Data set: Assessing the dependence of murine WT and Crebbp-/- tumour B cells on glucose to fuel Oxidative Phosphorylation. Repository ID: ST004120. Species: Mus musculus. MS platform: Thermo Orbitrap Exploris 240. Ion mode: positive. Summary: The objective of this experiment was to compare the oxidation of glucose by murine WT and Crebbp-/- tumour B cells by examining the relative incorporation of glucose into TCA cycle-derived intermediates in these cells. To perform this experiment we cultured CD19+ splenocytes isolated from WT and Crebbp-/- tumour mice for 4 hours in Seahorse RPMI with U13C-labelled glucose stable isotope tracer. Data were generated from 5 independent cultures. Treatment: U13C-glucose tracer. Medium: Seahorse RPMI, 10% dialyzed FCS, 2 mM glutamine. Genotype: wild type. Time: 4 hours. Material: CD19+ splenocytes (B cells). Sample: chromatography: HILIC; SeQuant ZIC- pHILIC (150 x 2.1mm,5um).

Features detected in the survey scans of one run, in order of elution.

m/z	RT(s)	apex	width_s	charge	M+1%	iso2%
251.185	88	1.4e5	7	-	-	-
863.636	88	1.3e5	6	-	-	-
374.307	89	6.6e5	16	-	-	-
158.154	89	3.3e5	12	-	-	-
476.307	89	3.2e5	8	-	-	-
506.360	89	2.9e5	8	-	-	-
239.128	89	2.4e5	7	-	-	-
728.621	89	2.2e5	8	-	-	-
550.387	89	1.9e5	12	-	-	-
224.186	89	1.6e5	6	-	-	-
163.133	90	8.6e5	6	-	-	-
546.354	90	7.3e5	11	-	-	-
428.374	90	5.3e5	10	-	-	-
480.345	90	4.8e5	9	1	35	-
508.376	90	3.9e5	11	-	-	-
244.191	90	3.6e5	6	-	-	-
426.358	90	3.6e5	8	-	-	-
544.340	90	3.4e5	10	-	-	-
735.460	90	3.1e5	11	1	38	-
300.290	90	2.8e5	20	-	-	-
124.085	90	1.9e5	5	-	-	-
131.093	90	1.7e5	9	-	-	-
123.092	90	1.1e5	5	-	-	-
398.327	91	6.5e5	10	1	34	-
707.428	91	5.0e5	9	-	-	-
454.293	91	3.8e5	9	-	-	-
226.180	91	3.3e5	6	-	-	-
432.280	91	3.0e5	6	-	-	-
680.575	91	2.3e5	14	-	-	-
494.324	91	2.0e5	8	-	-	-
497.354	91	2.0e5	6	-	-	-
163.075	91	1.8e5	15	-	-	-
370.295	91	1.7e5	6	-	-	-
227.164	91	1.5e5	9	-	-	-
288.144	91	1.4e5	10	-	-	-
173.165	91	1.4e5	5	-	-	-
179.128	92	8.6e5	6	-	-	-
388.254	92	3.4e5	5	-	-	-
196.154	92	2.5e5	5	-	-	-
478.327	92	2.2e5	7	-	-	-
520.341	92	2.0e5	6	-	-	-
518.322	92	8.3e5	10	1	39	-
193.144	92	5.2e5	5	-	-	-
336.181	92	1.5e5	30	-	-	-
770.684	92	1.4e5	8	-	-	-
172.133	92	1.3e5	10	-	-	-
297.160	92	1.2e5	9	-	-	-
343.154	92	1.1e5	6	-	-	-
416.337	93	8.3e5	6	1	25	-
388.306	93	5.8e5	5	-	-	-
344.228	93	3.5e5	4	-	-	-
343.296	93	3.2e5	5	-	-	-
182.139	93	3.1e5	4	-	-	-
468.309	93	3.0e5	6	-	-	-
226.144	93	3.0e5	6	-	-	-
547.357	93	2.2e5	12	-	-	-
262.144	93	1.9e5	16	-	-	-
167.107	93	1.8e5	18	-	-	-
253.155	93	1.5e5	15	-	-	-
505.222	94	9.6e5	6	-	-	-
195.122	94	7.6e5	6	-	-	-
239.149	94	5.5e5	3	-	-	-
506.206	94	4.9e5	4	-	-	-
288.217	94	4.5e5	4	-	-	-
332.243	94	4.2e5	4	-	-	-
360.275	94	3.6e5	3	-	-	-
300.202	94	3.4e5	5	-	-	-
183.102	94	2.4e5	8	-	-	-
170.118	94	2.0e5	6	-	-	-
708.431	94	1.9e5	7	-	-	-
186.132	94	1.8e5	10	-	-	-
193.134	94	1.8e5	19	-	-	-
188.128	94	1.8e5	8	-	-	-
201.112	94	1.7e5	4	-	-	-
226.107	94	1.7e5	5	-	-	-
224.128	94	1.7e5	23	-	-	-
261.121	94	1.6e5	4	-	-	-
146.118	94	1.6e5	5	-	-	-
217.107	94	1.4e5	10	-	-	-
171.102	94	1.3e5	12	-	-	-
242.139	94	1.3e5	5	-	-	-
197.117	94	1.3e5	7	-	-	-
181.122	94	1.2e5	13	-	-	-
223.144	94	9.1e4	33	-	-	-
110.065	95	7.5e5	7	-	-	-
422.185	95	6.9e5	4	-	-	-
304.212	95	4.8e5	4	-	-	-
186.112	95	4.6e5	17	-	-	-
380.174	95	3.3e5	6	-	-	-
438.179	95	2.9e5	6	-	-	-
518.275	95	2.9e5	9	-	-	-
396.169	95	2.3e5	6	-	-	-
312.144	95	2.3e5	6	-	-	-
318.155	95	2.1e5	4	-	-	-
180.102	95	2.1e5	11	-	-	-
198.112	95	1.8e5	8	-	-	-
208.133	95	1.5e5	33	-	-	-
169.086	95	1.4e5	8	-	-	-
326.160	95	1.4e5	6	-	-	-
216.123	95	1.3e5	14	-	-	-
